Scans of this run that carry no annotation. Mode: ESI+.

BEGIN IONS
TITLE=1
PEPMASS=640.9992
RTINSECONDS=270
641.0076 100
634.0757 21
604.0430 21
602.0237 57
573.8569 29
570.3448 21
528.0152 21
497.9783 25
480.8956 24
433.4855 31
399.0613 21
373.2371 27
346.9828 20
250.9111 20
243.9381 21
155.0095 20
147.0063 22
115.9569 21
END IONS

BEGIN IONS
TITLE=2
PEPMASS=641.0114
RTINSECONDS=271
634.9637 47
620.9760 49
620.5258 42
602.0194 100
574.9451 55
572.0566 42
560.4225 57
548.1479 51
479.0022 58
443.0132 43
414.9926 57
349.0372 45
321.0653 43
306.9726 45
283.1344 40
244.9386 47
180.0207 43
171.9498 51
END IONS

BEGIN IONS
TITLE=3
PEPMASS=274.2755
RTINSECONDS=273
274.2778 100
263.0900 5
250.9378 4
249.0004 8
244.9256 4
232.9388 7
226.9390 7
102.0900 11
END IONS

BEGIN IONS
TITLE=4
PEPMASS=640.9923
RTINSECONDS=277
640.9979 73
618.0593 49
602.0255 100
598.2227 39
544.0435 39
542.0040 29
518.0061 44
516.4528 56
504.9834 37
455.9837 35
437.9449 36
437.6875 31
432.0091 45
330.9402 47
261.9794 39
228.8996 32
209.9575 48
80.9504 40
END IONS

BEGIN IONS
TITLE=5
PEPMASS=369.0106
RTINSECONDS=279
349.0177 100
339.0027 49
338.7220 64
338.0097 51
337.3514 42
332.0234 58
330.2435 87
311.9839 42
308.1647 43
295.9937 49
267.9242 47
264.9368 51
249.0400 43
243.0299 45
237.9153 57
219.0507 58
212.9062 47
205.9067 42
END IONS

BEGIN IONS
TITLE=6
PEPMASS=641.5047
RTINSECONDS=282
641.5039 100
603.0228 30
602.0149 55
562.0171 23
514.7117 23
421.9850 25
411.0224 27
385.8533 26
383.9653 29
360.8562 21
354.9485 22
332.8617 23
315.9141 41
296.0995 32
291.1227 21
240.9632 38
234.0650 21
184.9459 28
END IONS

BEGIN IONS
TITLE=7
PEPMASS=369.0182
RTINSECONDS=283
360.0057 26
355.9445 28
352.9965 33
350.0090 29
348.9966 100
328.7296 25
321.0976 28
321.0243 27
313.9818 26
313.0118 36
303.9661 33
286.9138 28
249.9301 29
247.9277 57
229.9195 26
222.9700 31
191.9593 34
134.9948 26
END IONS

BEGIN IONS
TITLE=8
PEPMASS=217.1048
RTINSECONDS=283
217.1055 100
193.0473 12
193.0013 7
185.0279 6
167.0911 11
158.9747 7
95.0116 6
END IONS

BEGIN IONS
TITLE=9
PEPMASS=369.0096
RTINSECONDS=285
367.3048 54
358.0119 100
357.7704 70
349.0089 48
348.7789 67
338.9966 69
326.9319 48
313.9372 54
312.1142 48
310.1158 50
299.9879 50
266.9211 61
261.0319 61
246.9167 59
212.9814 46
206.9676 52
160.0089 48
149.0985 50
END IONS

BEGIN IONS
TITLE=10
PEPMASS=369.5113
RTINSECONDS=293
349.0085 100
347.9976 70
346.1988 40
339.7299 31
338.0044 59
328.7318 58
310.9533 37
287.9551 38
285.9223 36
266.9593 36
265.9452 60
250.9404 35
247.9298 88
246.9626 40
243.9400 49
239.9435 52
235.0106 31
118.0001 33
END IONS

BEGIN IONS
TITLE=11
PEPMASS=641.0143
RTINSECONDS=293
622.0267 92
603.0211 61
602.0587 78
599.7805 69
582.4249 92
545.1957 83
508.2675 100
499.0274 64
480.3817 64
455.7274 61
426.7231 69
410.9645 56
339.9947 94
311.9244 56
290.9157 92
276.9392 69
240.9881 89
222.9708 64
END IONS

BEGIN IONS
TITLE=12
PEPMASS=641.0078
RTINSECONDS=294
641.0083 100
637.9972 21
634.8403 28
607.0505 25
603.0000 43
602.0197 72
601.0348 22
583.0151 22
582.0150 36
518.0274 22
455.9753 32
365.9185 26
351.0468 23
312.8003 24
307.0414 23
274.9412 22
265.0109 26
180.9341 22
END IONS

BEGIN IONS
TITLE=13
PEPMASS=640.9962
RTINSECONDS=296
640.9999 100
625.1006 24
620.3014 19
619.1111 18
607.0791 19
602.0495 54
601.9874 24
591.6520 24
568.0543 19
532.2121 24
451.8985 20
383.9281 24
307.9007 27
282.0134 19
251.0212 20
201.0664 19
169.0214 24
158.9051 19
END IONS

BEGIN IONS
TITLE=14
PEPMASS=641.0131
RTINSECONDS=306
641.0037 100
619.9637 37
616.0495 40
602.0009 51
573.0172 40
559.0624 56
554.2717 58
552.8970 32
528.4523 32
495.9892 39
487.9487 39
476.8510 44
422.0385 46
347.0013 49
316.9406 35
253.9445 30
163.0264 54
154.9355 53
END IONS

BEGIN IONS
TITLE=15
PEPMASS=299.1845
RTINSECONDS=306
299.1854 100
297.2328 7
295.1190 12
282.2799 11
279.2112 7
272.0945 5
259.9850 11
255.9629 8
247.9643 6
247.0852 5
237.0276 9
232.0363 11
221.0692 7
80.9501 12
END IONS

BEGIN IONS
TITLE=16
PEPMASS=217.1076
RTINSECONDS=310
217.1075 100
187.0646 7
181.1097 7
180.9966 11
172.0859 11
170.9881 7
167.0879 7
164.9906 11
END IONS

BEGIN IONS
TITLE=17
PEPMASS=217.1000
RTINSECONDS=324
202.9905 100
198.9537 73
194.9419 70
192.9979 57
183.9516 73
174.9947 90
174.9626 90
134.0141 97
100.9910 100
END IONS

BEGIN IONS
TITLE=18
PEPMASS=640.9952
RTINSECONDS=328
602.0413 83
599.9492 78
582.0175 55
572.0329 55
567.0826 63
562.0182 53
557.5565 83
539.2031 55
520.7111 60
493.0419 100
378.9507 57
348.7156 80
323.0652 55
315.9678 83
254.9013 57
250.9345 55
186.9500 80
145.0075 63
END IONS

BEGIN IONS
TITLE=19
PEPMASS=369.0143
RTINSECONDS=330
363.1217 27
360.0201 76
358.0095 24
353.7625 28
349.0068 100
348.7552 26
339.7544 49
338.9999 44
338.7014 27
337.9979 32
298.9832 26
294.8934 27
276.0511 33
269.3231 42
247.9405 26
196.9349 33
180.9513 34
129.0517 25
END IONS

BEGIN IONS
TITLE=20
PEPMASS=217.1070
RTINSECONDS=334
217.1038 100
196.9690 9
193.9907 6
189.0101 11
175.9639 5
152.9737 6
146.9105 6
134.8844 5
END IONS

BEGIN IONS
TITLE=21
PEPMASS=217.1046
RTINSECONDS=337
217.1055 100
209.0291 6
201.0096 6
171.0577 9
159.0348 7
159.0120 5
154.0456 13
152.9170 6
140.0641 12
134.8736 6
129.9959 5
118.9210 8
111.1172 6
END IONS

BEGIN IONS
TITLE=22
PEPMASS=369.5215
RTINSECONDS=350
349.2847 75
347.7526 78
347.0131 67
343.1544 78
341.2000 75
338.7027 83
330.0012 94
329.2659 92
311.9550 61
291.9632 100
289.9402 64
278.9077 94
273.9785 69
247.9372 94
232.9968 61
212.9799 72
207.9525 92
207.0133 78
END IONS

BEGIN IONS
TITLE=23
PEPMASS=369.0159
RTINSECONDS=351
369.0197 51
367.2523 56
360.0126 39
358.0769 39
357.9979 36
351.0118 43
349.0127 100
348.7432 57
348.0123 83
329.0165 48
328.0010 35
309.0153 35
307.9962 35
301.9357 44
292.9445 35
288.9541 35
247.9320 77
229.9309 47
END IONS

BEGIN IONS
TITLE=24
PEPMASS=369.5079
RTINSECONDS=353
367.2616 48
358.0065 67
355.9479 100
349.0111 77
348.7279 38
339.7390 58
339.0124 47
330.9309 52
300.0061 66
299.0145 56
275.1203 38
248.9422 52
209.9490 36
191.9564 47
181.0869 52
174.9382 44
169.0867 47
100.9705 38
END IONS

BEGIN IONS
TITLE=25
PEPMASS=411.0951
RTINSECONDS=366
411.0974 100
409.0380 7
399.9311 5
384.9496 5
368.8188 7
367.0381 6
359.0753 6
357.8812 8
351.2101 5
346.9670 6
341.0050 5
316.8607 5
252.1025 7
220.9328 6
205.0159 8
162.0479 5
138.9887 5
84.9563 4
END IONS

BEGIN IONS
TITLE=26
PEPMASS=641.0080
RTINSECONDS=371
641.0050 100
604.0232 24
603.0286 29
582.9963 25
576.0245 24
558.8889 26
504.9798 24
497.9972 31
450.8152 27
415.0929 24
405.9104 30
399.1037 24
344.9012 29
322.9985 26
246.9425 29
241.0289 25
227.0645 22
187.0423 29
END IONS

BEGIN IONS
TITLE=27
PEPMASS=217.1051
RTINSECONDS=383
217.1066 100
193.0023 5
188.9781 8
174.1008 6
136.0874 6
135.9233 7
END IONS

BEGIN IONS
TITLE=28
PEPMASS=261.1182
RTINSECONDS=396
259.1134 100
140.9857 42
140.0730 73
116.9917 38
95.0837 38
END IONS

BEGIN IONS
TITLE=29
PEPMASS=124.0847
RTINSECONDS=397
84.9612 79
83.0580 100
END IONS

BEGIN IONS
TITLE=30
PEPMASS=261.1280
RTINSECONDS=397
261.1309 100
244.9924 10
244.1378 5
203.0079 4
147.9471 5
END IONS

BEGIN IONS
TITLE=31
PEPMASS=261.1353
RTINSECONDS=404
222.0533 100
219.8777 46
END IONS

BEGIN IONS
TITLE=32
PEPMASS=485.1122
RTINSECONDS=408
485.1139 100
483.1310 3
481.8677 4
480.9215 5
465.1866 3
455.0453 3
451.0164 4
445.0296 3
436.2647 5
368.1990 4
357.0786 5
302.8330 5
269.9932 3
248.0663 5
207.0598 3
184.9203 6
156.8853 5
117.9979 4
END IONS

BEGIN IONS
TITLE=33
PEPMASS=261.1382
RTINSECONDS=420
221.9706 58
215.1312 100
135.0851 61
111.1172 61
END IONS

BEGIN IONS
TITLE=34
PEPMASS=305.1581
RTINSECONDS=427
305.1581 100
292.9094 10
291.0302 6
289.1504 8
264.0909 6
251.0166 5
224.8787 7
185.0452 7
172.0849 5
138.0593 6
132.9890 8
80.9464 6
END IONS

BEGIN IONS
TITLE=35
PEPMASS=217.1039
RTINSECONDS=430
217.1057 100
205.1448 9
161.1028 5
133.9286 5
END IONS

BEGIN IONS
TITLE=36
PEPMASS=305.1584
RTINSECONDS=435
305.1549 100
303.1392 10
245.9944 8
243.0027 8
137.9653 7
END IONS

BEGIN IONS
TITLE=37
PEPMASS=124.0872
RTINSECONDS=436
124.0854 100
83.0582 5
END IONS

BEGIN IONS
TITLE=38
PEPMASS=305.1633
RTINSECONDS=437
303.1398 73
265.0278 82
259.8722 100
214.9104 100
END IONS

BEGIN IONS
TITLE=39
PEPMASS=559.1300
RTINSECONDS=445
559.1306 100
549.5738 3
520.9421 3
498.8664 3
459.3586 3
446.8193 3
374.1098 3
371.0951 2
359.0393 9
355.0692 5
316.9934 5
314.9910 4
304.2548 3
266.9959 3
246.2199 4
227.0503 3
223.0650 3
178.0657 3
END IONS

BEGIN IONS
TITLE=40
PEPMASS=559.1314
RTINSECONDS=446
559.1313 100
515.9274 3
374.1066 3
373.1047 6
366.9911 2
362.9447 2
358.0719 5
349.1491 3
319.2340 2
319.0719 3
303.0199 3
298.0974 3
282.2732 2
282.0576 2
260.9678 3
227.0488 4
226.0462 5
224.0630 7
END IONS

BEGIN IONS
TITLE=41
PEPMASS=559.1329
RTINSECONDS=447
559.1318 100
556.1938 3
518.9617 2
431.0825 3
378.0846 2
374.1019 2
373.1031 4
372.0763 2
371.1050 4
360.9406 4
301.2410 3
301.0672 5
297.0934 2
274.1487 3
226.0549 3
224.0646 2
223.0670 2
178.1635 4
END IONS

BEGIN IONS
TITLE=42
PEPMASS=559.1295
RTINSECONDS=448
559.1293 100
557.2572 3
543.9377 7
542.9525 3
510.5128 4
477.8699 3
385.9239 3
374.3690 4
371.1336 4
371.1067 3
301.0624 3
299.0662 4
270.9927 3
226.9532 3
223.0649 4
220.9344 2
200.0960 3
198.1687 4
END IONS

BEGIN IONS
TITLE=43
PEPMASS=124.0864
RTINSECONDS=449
124.0869 100
83.0571 7
END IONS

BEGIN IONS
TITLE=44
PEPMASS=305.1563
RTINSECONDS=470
305.1565 100
303.2417 6
303.2145 6
303.1498 7
303.1231 5
241.9375 5
160.1013 7
107.9682 6
87.0939 9
END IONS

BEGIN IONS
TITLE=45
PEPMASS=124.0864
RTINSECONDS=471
124.0877 100
84.0630 11
END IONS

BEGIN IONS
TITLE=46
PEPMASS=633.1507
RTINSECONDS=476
633.1519 100
631.4360 4
631.3694 4
631.1519 4
590.8744 5
576.2946 4
447.0858 4
402.0918 5
401.3016 4
373.0878 5
361.0084 7
302.8087 4
298.0793 5
297.0803 7
283.0478 4
228.0206 4
223.0668 5
80.9457 6
END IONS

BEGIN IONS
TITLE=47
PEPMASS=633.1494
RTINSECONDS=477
633.1525 100
631.2842 3
447.1130 3
445.1230 2
374.1010 2
373.0997 3
372.0963 2
371.1026 2
371.0801 2
358.0711 2
332.9673 2
309.0440 2
300.0712 2
227.0435 2
225.0585 2
181.8943 2
178.9038 2
82.9460 2
END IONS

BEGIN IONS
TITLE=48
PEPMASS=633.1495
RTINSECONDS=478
633.1507 100
631.4587 3
579.0679 2
455.9297 3
447.2435 2
446.1233 3
374.1102 3
373.0986 11
371.1113 2
365.9073 2
357.0708 5
301.0526 4
285.0160 2
284.0390 2
268.0197 2
225.0542 3
223.0848 2
167.0548 3
END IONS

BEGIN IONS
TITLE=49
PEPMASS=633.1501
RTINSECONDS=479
633.1494 100
452.9144 3
433.0921 2
417.2893 3
373.0955 7
372.0673 4
371.1092 3
357.0681 3
355.0712 8
303.0495 2
301.0568 5
264.8503 4
227.0482 6
225.0405 2
223.0669 6
216.1319 4
207.0365 3
167.0614 3
END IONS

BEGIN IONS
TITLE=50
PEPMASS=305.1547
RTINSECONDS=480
305.1580 100
299.8928 4
209.0779 3
185.8947 6
136.0223 4
END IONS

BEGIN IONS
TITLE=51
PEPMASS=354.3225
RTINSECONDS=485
354.3212 62
352.1164 7
350.3216 12
332.3080 7
331.3073 100
313.2910 9
309.9036 7
295.2917 8
274.0146 6
222.8844 8
195.1061 8
147.0823 10
141.1116 6
131.0889 8
118.0755 7
99.0621 13
95.0142 8
93.0359 7
END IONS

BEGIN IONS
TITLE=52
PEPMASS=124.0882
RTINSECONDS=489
124.0870 100
97.0396 4
83.0650 5
END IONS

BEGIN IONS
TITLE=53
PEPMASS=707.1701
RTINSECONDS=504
707.1680 100
658.8842 5
657.6462 6
644.0222 4
564.5595 5
523.1207 5
447.1233 6
374.1049 4
372.0937 5
343.0072 5
316.0962 4
299.0585 7
230.0609 7
225.0365 5
206.8780 7
198.1922 7
171.0981 6
80.9461 6
END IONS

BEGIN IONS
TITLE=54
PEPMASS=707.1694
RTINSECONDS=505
707.1659 100
695.4988 3
665.9229 2
607.5340 2
539.0189 3
449.1128 2
447.1266 4
431.0965 2
404.9226 2
375.0064 3
357.0656 3
352.8445 3
299.0497 3
266.9939 2
240.2510 2
225.0316 2
223.0777 2
201.0892 2
END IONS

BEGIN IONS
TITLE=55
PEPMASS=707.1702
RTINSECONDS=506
707.1669 100
693.4812 3
542.1333 3
504.1799 3
465.2186 3
448.1143 3
418.0414 3
373.1054 4
355.0775 5
311.1178 3
299.0632 3
285.0282 4
284.8108 3
198.1253 3
194.1301 3
191.8951 3
117.0853 3
87.0421 4
END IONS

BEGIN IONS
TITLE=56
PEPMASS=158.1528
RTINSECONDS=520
158.1539 100
141.0510 10
102.0928 10
END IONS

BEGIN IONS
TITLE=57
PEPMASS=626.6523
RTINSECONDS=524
625.0334 6
624.0339 31
623.0317 100
622.0329 5
541.0043 10
478.9976 4
477.9877 5
334.9325 4
290.9434 4
287.9473 5
266.9509 4
265.9413 4
247.9346 6
245.9440 7
243.9405 4
190.9032 9
END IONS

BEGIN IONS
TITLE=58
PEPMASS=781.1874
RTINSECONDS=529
781.1923 100
594.7234 11
569.6962 9
568.6431 23
564.8378 10
506.1118 10
447.1207 10
443.6926 9
441.7681 10
402.7365 10
371.1062 13
321.0973 10
275.8798 10
226.0664 9
208.9097 11
207.0738 10
195.0151 17
121.0987 14
END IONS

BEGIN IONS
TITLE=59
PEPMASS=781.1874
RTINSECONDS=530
781.1873 100
587.5477 4
449.0709 4
446.1168 4
402.7221 6
372.0993 5
371.1036 11
362.0279 4
361.0322 5
356.0759 4
355.0672 7
299.0667 5
298.0909 5
279.1974 3
265.1678 4
228.8786 4
223.0644 5
190.9052 5
END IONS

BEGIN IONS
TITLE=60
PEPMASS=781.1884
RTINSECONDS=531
781.1865 100
571.0073 6
505.1007 10
375.0771 5
371.1009 12
360.0254 6
357.0591 5
326.0907 6
302.0810 5
281.0593 6
276.9880 5
224.0623 6
217.1250 7
186.8822 5
184.9074 6
170.0540 5
164.1138 7
80.9462 6
END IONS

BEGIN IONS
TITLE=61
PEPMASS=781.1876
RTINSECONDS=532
781.1889 100
766.5829 5
697.4817 5
500.4036 7
452.7193 6
447.1252 10
436.7543 6
400.7273 6
373.0985 15
372.1146 5
371.0912 13
363.7690 5
359.0615 5
300.0374 6
268.9837 5
226.0431 9
184.8889 8
173.0797 10
END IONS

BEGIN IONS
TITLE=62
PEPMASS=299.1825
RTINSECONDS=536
299.1832 100
284.9139 6
284.1623 8
282.9842 7
282.8755 8
282.8199 8
253.1669 8
184.8956 12
162.9028 9
162.0538 10
161.0902 5
80.9430 11
END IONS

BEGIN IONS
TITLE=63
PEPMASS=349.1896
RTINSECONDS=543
330.2097 95
303.8214 95
295.0334 86
278.1385 100
179.0667 86
END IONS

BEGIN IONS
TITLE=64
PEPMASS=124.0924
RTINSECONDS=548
83.0613 100
END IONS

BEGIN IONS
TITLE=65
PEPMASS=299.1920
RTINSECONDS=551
297.1993 60
283.1698 77
277.9069 100
254.1768 51
253.1783 49
200.1217 83
185.8896 63
164.8950 57
158.9657 97
END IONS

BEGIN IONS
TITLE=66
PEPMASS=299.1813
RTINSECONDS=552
299.1849 100
281.1991 5
253.1774 6
231.0612 5
225.1387 8
223.1317 6
201.0833 10
162.9070 5
END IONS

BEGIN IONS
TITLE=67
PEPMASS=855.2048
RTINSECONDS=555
855.2066 100
813.0795 6
668.5888 6
521.8058 6
519.9241 6
448.1185 6
396.8624 9
373.1053 8
371.1059 10
357.0644 14
355.0737 8
351.2234 9
300.0758 8
300.0455 6
224.0600 10
190.9040 8
173.0848 6
123.0555 6
END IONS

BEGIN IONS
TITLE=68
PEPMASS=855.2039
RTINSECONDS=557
855.2065 100
841.6354 7
507.1326 6
448.1070 7
445.1412 5
372.1009 7
371.1172 7
357.0680 9
355.0723 9
341.0045 6
325.1681 6
300.0637 11
267.1194 6
266.9987 6
225.0420 6
190.9126 6
138.1054 7
123.0396 5
END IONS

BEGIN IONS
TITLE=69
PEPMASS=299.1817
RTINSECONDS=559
299.1844 100
294.9242 5
283.1747 5
263.1379 5
253.1698 14
251.9084 5
221.0337 7
190.8829 5
183.0873 8
129.9794 5
END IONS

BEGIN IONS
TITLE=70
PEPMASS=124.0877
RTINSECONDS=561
124.0868 100
83.0595 1
END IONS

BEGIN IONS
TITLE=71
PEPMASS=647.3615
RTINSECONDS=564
647.3638 100
644.0140 15
604.8589 7
378.2059 8
376.9823 7
364.1784 7
352.7989 7
351.8270 7
351.0013 7
311.0996 6
283.1140 7
281.1035 7
257.1180 9
217.1054 8
208.8955 7
190.9044 11
181.9432 8
90.9763 6
END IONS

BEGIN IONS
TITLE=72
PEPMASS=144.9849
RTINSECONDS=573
144.9863 17
131.9628 30
123.9653 6
121.9659 100
END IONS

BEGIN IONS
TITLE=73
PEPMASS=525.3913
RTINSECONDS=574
525.3844 28
388.1191 4
358.8076 5
355.1731 5
355.0811 5
241.0548 4
208.9119 22
191.9018 12
190.9031 100
188.0682 5
186.9994 7
107.9653 4
END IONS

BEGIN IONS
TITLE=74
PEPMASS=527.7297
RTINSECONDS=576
525.4001 12
525.3394 7
524.9322 7
484.4916 6
360.9102 9
358.0093 7
357.1526 6
330.3527 6
283.1119 7
267.1253 9
208.9123 13
195.0010 14
191.9039 7
190.9059 100
188.9074 19
180.1128 7
134.9955 9
90.9732 6
END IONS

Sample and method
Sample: a blank or control run
